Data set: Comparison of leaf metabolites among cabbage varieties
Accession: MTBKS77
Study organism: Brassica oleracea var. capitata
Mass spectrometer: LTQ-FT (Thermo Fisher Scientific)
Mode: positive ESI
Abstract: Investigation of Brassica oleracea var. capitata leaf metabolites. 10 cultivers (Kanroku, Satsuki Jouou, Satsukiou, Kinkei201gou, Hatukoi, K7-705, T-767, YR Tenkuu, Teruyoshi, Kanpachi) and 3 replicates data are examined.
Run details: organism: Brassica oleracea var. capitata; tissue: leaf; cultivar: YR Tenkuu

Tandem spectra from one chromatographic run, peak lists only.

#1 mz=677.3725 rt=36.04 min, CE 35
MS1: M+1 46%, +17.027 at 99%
moderate	198.9519; 287.0474; 339.2948; 439.3309; 446.1998; 451.0497; 465.2808; 477.4911; 565.6890; 640.9219
major	218.2529; 300.2382; 371.0137; 405.0710; 410.9437; 427.3967; 480.1470; 485.1631; 497.4299; 515.9644; 523.2340; 524.7086; 544.9157; 563.5329; 577.2159; 579.4523; 581.3596; 587.3603; 613.4261; 616.8614; 630.7563; 632.4094; 657.6032; 659.3967; 660.6607; 663.5165

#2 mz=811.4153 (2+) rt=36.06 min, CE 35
minor	308.2667; 396.3708; 421.1268; 439.1693; 456.2417; 538.3319; 555.2095; 626.2965; 666.9883; 672.1989; 723.6021; 727.7750; 728.5883; 801.7072; 995.4509; 1066.4661; 1067.5525; 1136.6814; 1166.6195; 1221.5500; 1222.6479; 1223.6196
moderate	666.1483; 681.1453; 722.6351; 737.5346; 788.1657; 788.9644; 793.2862; 794.0067; 994.4391; 1065.4788; 1164.5142; 1165.5681
major	680.1127; 736.6456

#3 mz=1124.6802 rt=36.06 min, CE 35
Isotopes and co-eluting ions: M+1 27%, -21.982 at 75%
minor	863.6443; 864.6029; 882.5275; 898.6345; 899.4789; 949.6835; 1037.6755; 1038.6443; 1062.7053; 1067.7452; 1095.8057; 1096.7212
moderate	994.5101; 995.5942; 1105.8118; 1106.6982
major	1065.6570; 1066.6437

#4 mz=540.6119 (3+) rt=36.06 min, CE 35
moderate	237.1465; 248.1203; 249.2615; 287.1211; 325.5884; 326.9475; 334.0633; 341.4283; 365.2426; 380.3585; 398.9109; 407.5447; 439.3957; 440.7534; 451.8038; 467.3191; 499.3806; 504.6211; 512.2540; 513.3629; 521.2192; 524.1190; 728.3391
major	308.3705; 363.1490; 401.4747; 459.9639; 481.1022; 522.3312; 524.8482; 736.1996

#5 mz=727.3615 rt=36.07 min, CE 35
moderate	289.2423; 334.2170; 371.2567; 373.1453; 429.3959; 444.9907; 463.4253; 470.0726; 471.1416; 484.1938; 503.4096; 515.0656; 519.4583; 537.4749; 540.1131; 561.4094; 596.2759; 607.3530; 609.4478; 664.3586; 667.0760; 681.1875; 703.9081; 708.7056; 709.3620; 711.5584
major	396.2795; 610.3756; 614.5917; 615.4894; 628.7830; 629.5506; 677.0125; 686.4222; 691.3793; 694.2429

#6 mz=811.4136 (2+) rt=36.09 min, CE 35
minor	308.1185; 456.1721; 538.3035; 555.2994; 667.0626; 671.3625; 681.5106; 723.5789; 728.3740; 794.0649; 795.3640; 995.5032; 1067.4785; 1137.6416; 1223.6577; 1358.6190
moderate	666.1636; 722.6651; 727.7681; 737.9688; 787.8581; 788.5247; 793.1424; 801.7709; 994.4433; 1065.5059; 1066.5110; 1164.5439; 1165.5696; 1166.6671; 1221.6074; 1222.6013
major	679.8998; 680.5228; 736.3355; 736.9965

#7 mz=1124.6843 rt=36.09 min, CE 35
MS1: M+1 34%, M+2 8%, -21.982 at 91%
minor	863.4036; 864.4475; 898.5314; 899.5085; 948.6626; 1037.5735; 1038.6752; 1061.6718; 1062.6880; 1067.5654; 1095.6238; 1096.7588
moderate	994.6385; 995.6409; 1105.6848; 1106.6335
major	1065.6058; 1066.6388

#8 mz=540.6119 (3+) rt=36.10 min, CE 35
minor	339.3462; 441.4609; 442.4246; 452.3300; 496.4793
moderate	161.2196; 171.2058; 177.1299; 199.1782; 216.2584; 286.9205; 306.9719; 319.1601; 345.1669; 369.1583; 397.3522; 438.5727; 440.4135; 443.4316; 448.4744; 449.4684; 467.4483; 483.0624; 491.3111; 522.2162; 525.5074; 555.0455; 576.9760; 662.5041; 747.7236; 780.7149; 828.4909; 1164.6010
major	497.6970; 523.4094; 736.8809

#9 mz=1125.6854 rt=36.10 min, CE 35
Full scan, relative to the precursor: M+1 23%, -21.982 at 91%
minor	864.5660; 865.5873; 899.5208; 900.5934; 995.0287; 1038.7527; 1039.6692; 1062.7051; 1063.7720; 1096.6401; 1097.7389
moderate	995.6642; 996.6503; 1106.6497; 1107.6862
major	1066.6532; 1067.6514

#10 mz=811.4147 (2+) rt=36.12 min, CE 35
minor	308.2256; 421.2924; 439.2462; 456.1503; 538.3950; 555.2340; 657.7598; 666.9689; 671.6115; 681.4828; 723.4378; 727.5684; 728.5655; 780.4015; 792.7632; 801.4736; 802.1792; 994.4186; 995.4081; 1066.5337; 1166.5706; 1222.6252; 1223.5627
moderate	666.0473; 680.8740; 722.7083; 737.5319; 787.8299; 788.5695; 793.8094; 1065.4703; 1164.5635; 1165.5107; 1221.6152
major	680.1172; 736.6796

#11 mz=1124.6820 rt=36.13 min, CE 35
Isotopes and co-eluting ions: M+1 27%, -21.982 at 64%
minor	863.5490; 864.6278; 898.5665; 899.6461; 948.6896; 949.7167; 1037.6754; 1038.6680; 1061.7441; 1062.6260; 1095.6477; 1096.7134
moderate	994.6326; 995.7190; 1105.7499; 1106.6637
major	1065.6515; 1066.6354

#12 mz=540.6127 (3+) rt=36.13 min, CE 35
moderate	161.1082; 307.4126; 314.2551; 345.0412; 426.0649; 433.0814; 477.3362; 484.3977; 494.4999; 498.8309; 504.3126; 513.7623
major	191.2446; 284.2494; 308.3972; 351.2596; 380.1442; 403.3757; 485.1949; 505.5166; 509.3726; 512.7690; 522.3997; 523.4720; 524.6070; 736.2350

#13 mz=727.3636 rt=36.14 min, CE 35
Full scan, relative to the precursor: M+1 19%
moderate	267.3036; 273.3381; 290.3529; 317.3203; 403.3037; 441.5103; 445.1175; 450.5125; 480.9784; 508.2374; 528.6362; 549.2569; 561.1051; 609.4423; 613.3107; 629.4831; 640.6717; 646.3817; 652.1365; 663.3074; 668.8351; 681.2286; 700.4807; 704.2668; 708.4678; 711.3798
major	527.2780; 568.7908; 610.5323; 615.3983; 627.7963; 628.6083; 685.5217; 686.3781; 691.4911; 709.1968

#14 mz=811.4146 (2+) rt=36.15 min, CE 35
minor	308.1518; 439.1323; 440.0562; 456.2450; 533.4003; 609.4212; 626.2877; 723.4684; 727.6538; 728.4295; 780.4814; 789.0427; 792.8371; 793.4676; 801.8656; 994.4658; 995.4734; 1065.4111; 1066.4720; 1067.4556; 1166.6847; 1223.6692; 1358.5547
moderate	666.1275; 666.9404; 681.0598; 722.6680; 737.5052; 788.1767; 794.1149; 1164.5352; 1165.5951; 1221.4714; 1222.5840
major	680.1479; 736.7009

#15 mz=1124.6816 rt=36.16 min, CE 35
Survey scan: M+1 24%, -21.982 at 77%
minor	863.5576; 864.5226; 898.8088; 899.6481; 948.4974; 949.6512; 1037.6221; 1038.6621; 1061.7361; 1062.8008; 1067.5786; 1095.6118; 1096.7113
moderate	994.6195; 995.6396; 1105.6534; 1106.6599
major	1065.6179; 1066.6252

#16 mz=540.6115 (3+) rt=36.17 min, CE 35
minor	227.0066; 238.0124; 242.2531; 258.9756; 327.2648; 396.9288; 442.3468; 453.6489; 454.4821; 456.1959; 473.1230; 483.9125; 490.9781; 492.3344; 513.4045; 527.6912; 535.9074; 609.9074; 622.4572; 626.3857; 657.0609; 670.4586; 728.1711; 733.2258; 737.4402; 738.5654; 1164.3473
moderate	482.9721; 491.5938; 497.6838; 498.4241; 509.9058; 523.2812; 525.8694; 680.3073
major	736.7382

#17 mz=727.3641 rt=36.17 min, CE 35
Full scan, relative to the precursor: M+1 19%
moderate	257.2113; 307.3386; 326.2202; 355.1852; 373.1203; 387.3476; 407.2759; 423.1575; 433.1227; 437.3984; 467.7217; 486.1506; 579.8348; 592.7006; 610.2715; 619.1105; 627.9781; 632.4656; 639.7805; 655.2156; 667.0477; 669.5880; 679.3298; 680.1637; 681.2119; 685.9556; 692.1636; 711.5176; 712.3377
major	492.0904; 609.3804; 615.5284; 629.4592; 685.1679; 687.1985; 709.1362

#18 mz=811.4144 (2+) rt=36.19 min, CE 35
minor	308.2352; 456.2059; 667.0676; 681.4009; 691.1511; 727.6448; 728.3553; 780.0926; 787.8230; 789.5720; 793.1739; 793.8675; 794.5329; 801.7861; 994.4421; 995.4335; 1066.5034; 1166.5182; 1221.5669; 1223.5746; 1358.7487
moderate	666.1721; 679.8478; 722.4274; 723.0873; 737.5067; 788.5404; 1065.4727; 1164.5956; 1165.5581; 1222.6460
major	680.5059; 736.6685

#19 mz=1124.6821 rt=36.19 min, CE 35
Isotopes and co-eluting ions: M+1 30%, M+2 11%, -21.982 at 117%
minor	863.5209; 864.5760; 898.5531; 899.5084; 948.6096; 949.6338; 1037.6565; 1038.6484; 1061.6556; 1062.8491; 1067.5988; 1095.6743; 1096.7335
moderate	994.5719; 995.6685; 1105.6443; 1106.7228
major	1065.6758; 1066.6415

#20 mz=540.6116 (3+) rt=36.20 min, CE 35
moderate	200.4036; 274.0820; 290.2881; 310.3125; 331.3309; 339.3251; 340.3408; 378.0578; 449.3762; 457.3314; 459.1536; 482.2004; 482.9562; 486.2144; 508.1418; 512.2874; 527.5576; 808.5099
major	283.5054; 299.1838; 318.9740; 360.0163; 363.1814; 405.5665; 448.1238; 453.0425; 463.4370; 494.1082; 505.8190; 509.5530; 513.3209; 523.3019; 525.6051

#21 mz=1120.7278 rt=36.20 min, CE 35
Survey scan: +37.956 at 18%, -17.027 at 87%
moderate	553.9801; 586.0312; 645.5236; 670.2297; 680.1515; 738.4531; 749.7380; 781.7440; 810.7629; 819.6976; 829.5305; 863.6495; 879.5983; 881.0035; 920.1046; 948.4292; 958.5319; 963.5828; 976.5269; 1008.5461; 1010.4519; 1025.6312; 1036.8657; 1052.8033; 1062.4973; 1063.6478
major	766.3506; 836.3962; 877.8937; 890.1696; 910.7524; 964.5842; 989.8210; 994.6901; 1007.7423; 1093.7866

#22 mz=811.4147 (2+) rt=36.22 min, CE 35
minor	308.4049; 439.2310; 456.2025; 538.3364; 555.2885; 667.0220; 672.0272; 681.7291; 723.4906; 727.7419; 728.3959; 780.3759; 793.8749; 794.6038; 801.7599; 802.5643; 994.4761; 995.3604; 1066.5774; 1067.5388; 1166.5251; 1223.6523
moderate	666.0709; 680.9415; 722.7845; 737.4863; 788.2200; 788.9628; 793.2066; 1065.5620; 1164.5156; 1165.5342; 1221.6055; 1222.6055
major	680.1343; 736.6710

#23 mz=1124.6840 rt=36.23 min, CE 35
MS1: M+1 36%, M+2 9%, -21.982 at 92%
minor	768.5282; 863.4904; 864.4921; 881.4993; 898.5101; 899.4736; 948.5873; 1037.7251; 1038.6658; 1067.5535; 1095.6270; 1096.7117
moderate	994.5543; 995.5155; 1105.6870; 1106.6636
major	1065.6641; 1066.6353

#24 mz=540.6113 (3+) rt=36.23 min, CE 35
moderate	191.1685; 239.1338; 307.1202; 320.3122; 327.4651; 344.3779; 411.3979; 420.8842; 437.2581; 449.5856; 467.3676; 479.1192; 481.1241; 501.9070; 510.0473; 671.6906; 758.1027
major	175.3337; 260.9028; 315.3475; 398.5317; 443.0219; 476.2661; 492.9465; 497.3958; 505.3564; 508.3109; 509.1509; 512.4741; 523.0021

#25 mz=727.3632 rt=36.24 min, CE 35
moderate	321.1234; 351.8331; 359.1447; 365.2892; 366.3575; 431.1245; 466.6561; 469.0425; 472.7581; 477.2538; 482.3312; 486.9614; 489.0244; 520.6734; 557.2706; 564.3694; 565.0569; 610.8263; 614.6642; 634.9035; 681.4224; 683.4168; 691.3685; 692.0458; 704.0220; 708.2911; 711.5556
major	255.2093; 543.4088; 609.3620; 615.5892; 628.2652; 629.5207; 653.5386; 655.0084; 709.2556

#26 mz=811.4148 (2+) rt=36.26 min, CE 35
minor	308.1457; 439.1720; 456.3148; 538.3662; 555.4016; 609.4144; 626.3272; 666.9598; 723.4884; 727.6636; 728.5087; 764.4990; 780.3321; 794.8320; 801.6979; 994.4707; 995.4565; 1137.6864; 1166.5559; 1223.6477; 1359.6949
moderate	666.1205; 681.0681; 722.6605; 737.4641; 788.2587; 788.9386; 793.5897; 1065.5514; 1066.5447; 1164.5638; 1165.5134; 1221.5763; 1222.6039
major	680.1883; 736.6774

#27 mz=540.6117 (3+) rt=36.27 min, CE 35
moderate	185.2252; 259.0860; 260.2612; 296.9816; 326.9782; 378.1039; 486.7870; 505.1524; 510.5619; 512.3736; 524.2442; 695.7772; 847.0807
major	339.1647; 450.1868; 481.1378; 496.3263; 498.9115; 522.3105; 523.1675

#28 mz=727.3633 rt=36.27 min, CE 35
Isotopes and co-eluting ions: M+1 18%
moderate	367.2708; 368.0010; 372.1628; 411.2833; 430.2819; 432.4160; 447.0802; 457.4189; 465.0078; 471.4620; 487.1250; 511.7645; 512.4699; 515.5452; 535.1745; 564.3013; 611.6885; 639.2090; 658.8431; 680.2558; 681.4535; 685.4797; 691.6653; 707.9064
major	429.3014; 445.6902; 609.4457; 610.2527; 614.5547; 629.1960; 629.8273; 671.3983; 686.5292; 695.4858; 702.8046; 709.5698

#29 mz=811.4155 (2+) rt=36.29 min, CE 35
minor	308.2864; 421.2581; 439.2972; 456.2244; 538.2062; 671.4677; 682.5502; 723.5849; 727.8576; 779.8248; 789.0336; 802.5076; 994.4676; 995.5032; 1066.4425; 1067.2574; 1136.6833; 1166.5940; 1222.6254; 1223.7499; 1359.6970
moderate	665.7914; 666.5192; 680.9949; 722.7029; 737.4461; 788.1298; 793.2828; 794.1095; 801.7125; 1065.5103; 1164.5576; 1165.6094; 1221.6115
major	680.1481; 736.6252

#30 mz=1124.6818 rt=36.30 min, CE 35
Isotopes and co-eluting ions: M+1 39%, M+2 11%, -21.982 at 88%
minor	863.6271; 864.5251; 881.5148; 898.5685; 899.5883; 948.5796; 949.5410; 1037.6885; 1038.7495; 1061.6729; 1062.7522; 1095.6628; 1096.6733
moderate	994.5526; 995.5959; 1105.6996; 1106.6917
major	1065.6888; 1066.6462
